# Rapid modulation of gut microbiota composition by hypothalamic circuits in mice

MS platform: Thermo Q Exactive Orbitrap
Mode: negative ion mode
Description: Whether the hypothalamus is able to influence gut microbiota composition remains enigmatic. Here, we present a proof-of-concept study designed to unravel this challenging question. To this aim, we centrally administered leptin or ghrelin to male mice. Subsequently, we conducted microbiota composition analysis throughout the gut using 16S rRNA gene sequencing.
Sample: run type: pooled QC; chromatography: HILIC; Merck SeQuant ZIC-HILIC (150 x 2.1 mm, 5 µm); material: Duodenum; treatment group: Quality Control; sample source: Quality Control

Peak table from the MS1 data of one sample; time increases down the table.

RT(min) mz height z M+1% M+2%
0.29 93.0102 9.8e4 - - -
0.29 133.9966 2.2e4 - - -
0.29 167.0473 2.1e4 - - -
0.29 192.0342 1.6e4 - - -
0.35 91.0014 5.0e5 - - -
0.35 195.9767 2.2e4 - - -
0.35 121.9526 1.5e4 - - -
0.40 150.0019 3.3e4 - - -
0.40 146.9841 1.8e4 - - -
0.40 245.9470 1.8e4 - - -
0.46 91.0285 7.6e4 - - -
0.46 101.0255 2.6e4 - - -
0.51 91.0139 4.3e4 - - -
0.51 157.8730 2.3e4 - - -
0.51 125.0257 1.7e4 - - -
0.51 329.9229 1.7e4 - - -
0.57 278.8572 3.2e4 - - -
0.57 186.0426 2.7e4 - - -
0.57 61.9752 1.8e4 - - -
0.62 104.9550 6.0e4 - - -
0.62 125.0369 4.7e4 - - -
0.62 127.9406 2.5e4 - - -
0.62 84.0208 2.4e4 - - -
0.62 119.9871 2.2e4 - - -
0.62 189.0781 2.0e4 - - -
0.68 91.0127 4.4e4 - - -
0.68 129.9375 2.3e4 - - -
0.68 90.9885 2.2e4 - - -
0.68 94.0167 2.1e4 - - -
0.68 169.0153 1.9e4 - - -
0.73 68.9958 8.4e5 - - -
0.78 405.1951 2.5e5 - - -
0.78 421.2261 1.5e5 - - -
0.78 183.0052 9.4e4 - - -
0.84 309.1740 9.1e5 - - -
0.84 79.9566 1.1e5 - - -
0.84 91.0147 4.0e4 - - -
0.89 279.2328 8.2e5 - - -
0.89 389.2005 5.7e5 - - -
0.89 361.2024 4.9e5 - - -
0.89 423.3481 4.0e5 - - -
0.89 353.2004 3.9e5 - - -
0.89 397.2263 2.6e5 - - -
0.89 423.2057 2.3e5 - - -
0.89 347.1867 1.8e5 - - -
0.95 423.2754 9.3e5 - - -
0.95 401.2918 5.5e5 - - -
0.95 327.2906 4.7e5 - - -
0.95 375.1849 4.4e5 - - -
0.95 393.1924 4.1e5 - - -
0.95 391.1785 4.1e5 - - -
0.95 293.2121 3.8e5 - - -
0.95 375.2756 3.6e5 - - -
0.95 377.1979 3.4e5 1 26 -
0.95 363.1816 2.5e5 - - -
0.95 325.2385 2.4e5 - - -
0.95 447.2755 2.4e5 - - -
0.95 379.2134 1.3e5 - - -
0.95 407.2110 1.3e5 - - -
0.95 255.2328 1.1e5 - - -
0.95 349.1660 5.8e4 - - -
0.95 365.2470 4.7e4 - - -
1.00 349.2410 4.2e5 - - -
1.00 187.0984 3.5e5 - - -
1.00 159.0673 1.7e5 - - -
1.00 395.2081 1.7e5 - - -
1.00 158.0833 1.5e5 - - -
1.00 158.9920 1.1e5 - - -
1.00 79.9550 7.7e4 - - -
1.00 435.2061 6.6e4 - - -
1.00 171.0786 5.4e4 - - -
1.06 515.2665 5.1e5 - - -
1.06 510.2526 4.6e5 1 36 -
1.06 96.0099 2.7e5 - - -
1.06 129.0206 1.4e5 - - -
1.06 323.1284 1.3e5 - - -
1.06 150.9922 9.3e4 - - -
1.06 122.0009 8.0e4 - - -
1.12 313.0994 5.6e5 1 11 37
1.12 132.0501 1.1e5 - - -
1.12 84.9912 9.5e4 - - -
1.18 121.0308 9.1e5 - - -
1.18 340.1186 7.8e5 1 15 3
1.18 141.9249 5.4e5 - - -
1.18 315.1272 5.4e5 - - -
1.18 138.0208 3.7e5 - - -
1.18 257.1759 3.7e5 - - -
1.18 121.0057 2.7e5 - - -
1.18 185.0827 2.6e5 - - -
1.18 118.0172 1.3e5 - - -
1.18 137.0005 6.6e4 - - -
1.18 126.0209 6.1e4 - - -
1.18 142.9250 6.0e4 - - -
1.18 163.0259 5.7e4 - - -
1.23 271.2275 5.7e5 - - -
1.23 281.0988 3.9e5 - - -
1.23 253.1810 2.9e5 - - -
1.23 159.1037 2.6e5 - - -
1.23 171.0672 2.4e5 - - -
1.23 267.1599 2.3e5 - - -
1.23 126.9304 1.6e5 - - -
1.23 280.0608 8.0e4 - - -
1.28 166.9947 9.2e5 - - -
1.28 218.9656 4.9e5 - - -
1.28 134.0009 3.7e5 - - -
1.28 227.0930 2.7e5 - - -
1.28 329.2333 2.5e5 - - -
1.28 164.0727 4.8e4 - - -
1.28 169.0881 4.5e4 - - -
1.28 125.0369 3.9e4 - - -
1.34 285.1705 8.9e5 - - -
1.34 287.0357 7.7e5 - - -
1.34 201.1138 6.8e5 - - -
1.34 127.0414 6.2e5 - - -
1.34 137.0255 6.0e5 - - -
1.34 242.1401 3.7e5 - - -
1.34 387.2391 3.5e5 - - -
1.34 185.1190 3.4e5 - - -
1.34 501.3213 3.2e5 - - -
1.34 199.0984 2.9e5 - - -
1.34 61.9862 2.4e5 - - -
1.34 145.0881 2.3e5 - - -
1.34 348.1663 2.0e5 - - -
1.34 369.2286 1.6e5 - - -
1.34 149.0474 1.5e5 - - -
1.34 383.2077 1.2e5 - - -
1.34 269.1395 1.2e5 - - -
1.34 91.0094 9.0e4 - - -
1.34 100.0049 8.4e4 - - -
1.34 381.1923 7.7e4 - - -
1.34 241.1447 7.3e4 - - -
1.40 133.0155 8.4e5 - - -
1.40 161.0830 8.0e5 - - -
1.40 389.2546 6.9e5 - - -
1.40 283.1549 5.1e5 - - -
1.40 144.9246 4.4e5 - - -
1.40 214.1090 3.2e5 - - -
1.40 349.2022 2.5e5 - - -
1.40 134.8959 2.3e5 - - -
1.40 173.0829 2.3e5 - - -
1.40 100.9346 2.1e5 - - -
1.40 94.0054 1.9e5 - - -
1.40 160.8431 1.3e5 - - -
1.40 356.2192 1.2e5 - - -
1.40 365.1975 9.8e4 - - -
1.40 118.0523 6.5e4 - - -
1.40 126.0321 5.9e4 - - -
1.45 195.0340 7.3e5 - - -
1.45 188.0936 6.9e5 - - -
1.45 161.0466 5.2e5 - - -
1.45 156.0676 3.8e5 - - -
1.45 241.1085 2.5e5 - - -
1.45 165.0314 1.4e5 - - -
1.50 432.2212 7.5e5 - - -
1.50 176.0395 6.6e5 - - -
1.50 79.9571 5.4e5 - - -
1.50 96.9610 5.4e5 - - -
1.50 142.0520 5.2e5 - - -
1.50 138.9718 4.0e5 - - -
1.50 159.0673 3.9e5 - - -
1.50 243.1240 3.8e5 - - -
1.50 125.0017 3.5e5 - - -
1.50 251.0595 3.4e5 - - -
1.50 403.2350 3.3e5 - - -
1.50 80.9629 3.1e5 - - -
1.50 116.9084 3.0e5 - - -
1.50 151.0411 2.8e5 - - -
1.50 391.1789 2.5e5 - - -
1.50 163.0412 2.5e5 - - -
1.50 183.0054 2.2e5 - - -
1.50 126.9525 1.6e5 - - -
1.50 79.9558 1.4e5 - - -
1.50 187.0621 1.2e5 - - -
1.50 118.9053 1.2e5 - - -
1.50 171.0786 1.2e5 - - -
1.50 381.0286 8.9e4 - - -
1.50 191.9947 7.9e4 - - -
1.56 175.0621 4.4e5 - - -
1.56 393.1944 4.0e5 - - -
1.56 365.0341 3.9e5 - - -
1.56 235.0282 2.9e5 - - -
1.56 583.2943 2.9e5 - - -
1.56 291.0908 2.1e5 - - -
1.56 89.0177 1.9e5 - - -
1.56 279.0913 1.5e5 - - -
1.61 363.0178 8.0e5 - - -
1.61 340.2244 2.3e5 - - -
1.61 233.0491 1.9e5 - - -
1.61 347.1866 1.4e5 - - -
1.61 144.9930 1.2e5 - - -
1.61 397.2240 7.7e4 - - -
1.66 204.9818 8.8e5 - - -
1.66 736.5196 8.8e5 1 52 -
1.66 260.0230 7.5e5 - - -
1.66 401.2187 5.6e5 - - -
1.66 353.0337 3.4e5 - - -
1.66 469.2802 2.8e5 - - -
1.66 413.2182 2.7e5 - - -
1.66 423.2750 1.0e5 - - -
1.66 243.9679 7.8e4 - - -
1.72 237.0616 7.7e5 - - -
1.72 132.8691 6.3e5 - - -
1.72 385.1868 6.0e5 - - -
1.72 261.0072 5.8e5 - - -
1.72 188.9505 4.2e5 - - -
1.72 388.1799 3.5e5 - - -
1.72 311.0231 2.4e5 - - -
1.72 471.2418 1.5e5 - - -
1.72 346.1332 1.2e5 - - -
1.72 513.2521 9.8e4 - - -
1.72 358.1697 9.1e4 - - -
1.72 183.0552 6.2e4 - - -
1.77 343.1763 8.9e5 - - -
1.77 128.9342 8.1e5 - - -
1.77 133.0519 7.7e5 - - -
1.77 188.0936 7.3e5 - - -
1.77 187.0256 5.3e5 - - -
1.77 379.2128 4.3e5 - - -
1.77 174.0781 3.3e5 - - -
1.77 377.1975 2.2e5 - - -
1.77 189.0777 2.1e5 - - -
1.77 465.3220 2.0e5 - - -
1.77 279.0002 2.0e5 - - -
1.77 303.0832 1.5e5 - - -
1.77 237.0806 8.3e4 - - -
1.77 266.0445 7.3e4 - - -
1.77 172.0275 6.2e4 - - -
1.83 159.0309 8.8e5 - - -
1.83 71.0139 8.2e5 - - -
1.83 462.2856 8.1e5 - - -
1.83 273.0373 6.9e5 - - -
1.83 275.0231 3.0e5 - - -
1.83 492.2783 2.3e5 - - -
1.83 275.0349 2.1e5 - - -
1.83 91.9905 1.5e5 - - -
1.83 106.0058 5.8e4 - - -
1.88 366.1018 7.1e5 - - -
1.88 293.0156 6.5e5 - - -
1.88 152.9874 6.4e5 - - -
1.88 389.0912 5.7e5 - - -
1.88 480.2785 5.2e5 1 35 -
1.88 80.9655 5.1e5 - - -
1.88 527.2671 3.3e5 - - -
1.88 416.2108 2.8e5 - - -
1.88 543.2613 2.5e5 - - -
1.88 374.1644 2.5e5 - - -
1.88 418.2270 2.5e5 1 32 -
1.88 360.1848 2.1e5 - - -
1.88 178.9782 1.5e5 - - -
1.88 160.8432 1.2e5 - - -
1.88 171.0309 9.1e4 - - -
1.94 399.0393 8.8e5 - - -
1.94 350.1068 6.0e5 - - -
1.94 360.1485 4.9e5 - - -
1.94 545.2780 4.6e5 - - -
1.94 317.0335 4.6e5 - - -
1.94 529.2828 3.3e5 - - -
1.94 362.1643 2.9e5 - - -
1.94 499.2729 2.6e5 - - -
1.94 213.0411 2.2e5 - - -
1.94 476.2472 1.5e5 - - -
1.94 162.8403 1.3e5 - - -
1.94 517.2820 7.4e4 - - -
1.94 387.1664 6.9e4 - - -
1.99 75.0089 9.1e5 - - -
1.99 180.8798 4.0e5 - - -
1.99 182.9827 3.0e5 - - -
1.99 390.1594 1.7e5 - - -
1.99 223.0095 1.6e5 - - -
1.99 427.2562 7.4e4 - - -
2.05 241.0252 5.4e5 - - -
2.05 235.0648 5.0e5 - - -
2.05 291.0358 3.2e5 - - -
2.05 127.0049 3.1e5 - - -
2.05 101.0253 3.0e5 - - -
2.05 143.0360 2.0e5 - - -
2.10 290.0517 9.4e5 - - -
2.10 124.9892 6.8e5 - - -
2.10 91.0015 5.3e5 - - -
2.10 478.3166 4.4e5 - - -
2.10 157.0152 3.2e5 - - -
2.10 182.9977 2.5e5 - - -
2.10 60.2541 2.3e5 - - -
2.10 74.0248 2.2e5 - - -
2.10 383.1712 2.2e5 - - -
2.10 300.9525 2.1e5 - - -
2.10 368.9367 1.8e5 - - -
2.10 247.0758 1.8e5 - - -
2.10 336.9729 1.7e5 - - -
2.10 525.2519 1.7e5 - - -
2.10 90.9810 1.6e5 - - -
2.10 258.0252 1.4e5 - - -
2.10 366.9395 1.3e5 - - -
2.10 302.9492 1.2e5 - - -
2.10 112.9908 1.0e5 - - -
2.16 865.5055 9.1e5 1 48 20
2.16 532.2436 7.4e5 - - -
2.16 367.0874 7.0e5 - - -
2.16 155.8753 2.5e5 - - -
2.16 378.1596 1.5e5 - - -
2.16 339.0936 1.4e5 - - -
2.16 248.0234 9.3e4 - - -
2.16 73.9707 8.5e4 - - -
2.16 187.0984 5.2e4 - - -
2.21 68.9957 9.4e5 - - -
2.21 224.0568 6.0e5 - - -
2.21 464.3015 5.2e5 - - -
2.21 272.1249 5.1e5 - - -
2.21 631.3500 4.5e5 1 27 -
2.21 117.0570 2.2e5 - - -
2.21 531.2989 1.5e5 - - -
2.21 399.1668 8.2e4 - - -
2.21 402.1958 6.7e4 - - -
2.27 778.5710 9.2e5 1 44 -
2.27 181.0516 9.1e5 - - -
2.27 491.2283 8.0e5 - - -
2.27 349.0026 5.8e5 - - -
2.27 203.9978 3.6e5 - - -
2.27 330.1669 2.3e5 - - -
2.27 515.3049 2.0e5 - - -
2.27 427.2339 1.2e5 - - -
2.27 397.2457 8.5e4 - - -
2.27 187.0428 6.8e4 - - -
2.27 122.0261 6.3e4 - - -
2.27 126.0321 5.4e4 - - -
2.32 376.1437 8.1e5 1 15 -
2.32 319.1398 7.2e5 - - -
2.32 229.1196 4.6e5 - - -
2.32 381.2285 3.1e5 1 27 39
2.32 249.0075 2.8e5 - - -
2.32 275.0705 2.5e5 - - -
2.32 356.1539 2.3e5 - - -
2.32 442.1907 2.3e5 - - -
2.32 366.1437 1.5e5 - - -
2.38 146.0470 6.6e5 - - -
2.38 503.2128 5.6e5 - - -
2.38 347.1350 5.1e5 - - -
2.38 150.9815 5.0e5 - - -
2.38 132.8691 4.2e5 - - -
2.38 289.0198 4.0e5 - - -
2.38 390.1957 3.7e5 1 15 -
2.38 242.9470 3.1e5 - - -
2.38 417.2137 3.1e5 - - -
2.38 374.1281 3.1e5 - - -
2.38 295.0491 3.0e5 - - -
2.38 178.0003 3.0e5 - - -
2.38 450.1978 2.8e5 - - -
2.38 244.9439 2.6e5 - - -
2.38 298.9994 2.5e5 - - -
2.38 134.8662 2.5e5 - - -
2.38 385.1868 2.4e5 - - -
2.38 245.1142 2.2e5 - - -
2.38 223.0576 2.2e5 - - -
2.38 795.5192 1.9e5 - - -
2.38 275.0349 1.8e5 - - -
2.38 321.0457 1.7e5 - - -
2.38 497.2393 1.5e5 - - -
2.38 191.0206 1.5e5 - - -
2.38 425.1813 1.4e5 - - -
2.38 379.0860 1.4e5 - - -
2.38 152.9785 1.3e5 - - -
2.38 439.0707 1.2e5 - - -
2.38 373.1509 1.2e5 - - -
2.38 174.0780 1.2e5 - - -
2.38 364.0862 9.2e4 - - -
2.38 228.0003 8.7e4 - - -
2.38 355.1988 7.6e4 - - -
2.38 162.8951 7.5e4 - - -
2.38 121.0308 6.1e4 - - -
2.43 179.0359 6.4e5 - - -
2.43 540.3358 4.2e5 1 37 -
2.43 793.5048 3.6e5 1 59 -
2.43 495.2233 2.5e5 - - -
2.43 196.9844 2.2e5 - - -
2.43 271.0471 2.1e5 - - -
2.43 376.1801 2.0e5 - - -
2.43 539.3231 1.9e5 - - -
2.43 136.8642 1.2e5 - - -
2.43 169.0154 1.0e5 - - -
2.43 118.0523 6.0e4 - - -
2.49 197.9762 4.3e5 - - -
2.49 203.0205 2.8e5 - - -
2.49 463.1543 2.5e5 - - -
2.49 178.9667 2.3e5 - - -
2.49 357.1782 2.0e5 - - -
2.49 403.1546 1.5e5 - - -
2.49 360.1239 7.5e4 - - -
2.49 286.0412 5.9e4 - - -
2.54 379.1391 7.9e5 - - -
2.54 334.1330 5.7e5 - - -
2.54 445.2080 2.0e5 - - -
2.54 381.1360 1.9e5 - - -
2.54 293.0513 1.6e5 - - -
2.54 274.1293 1.1e5 - - -
2.54 607.3487 9.3e4 - - -
2.54 157.0153 8.5e4 - - -
2.54 138.0209 8.5e4 - - -
2.54 140.0114 8.2e4 - - -
2.54 120.9025 4.8e4 - - -
2.60 538.3200 7.5e5 - - -
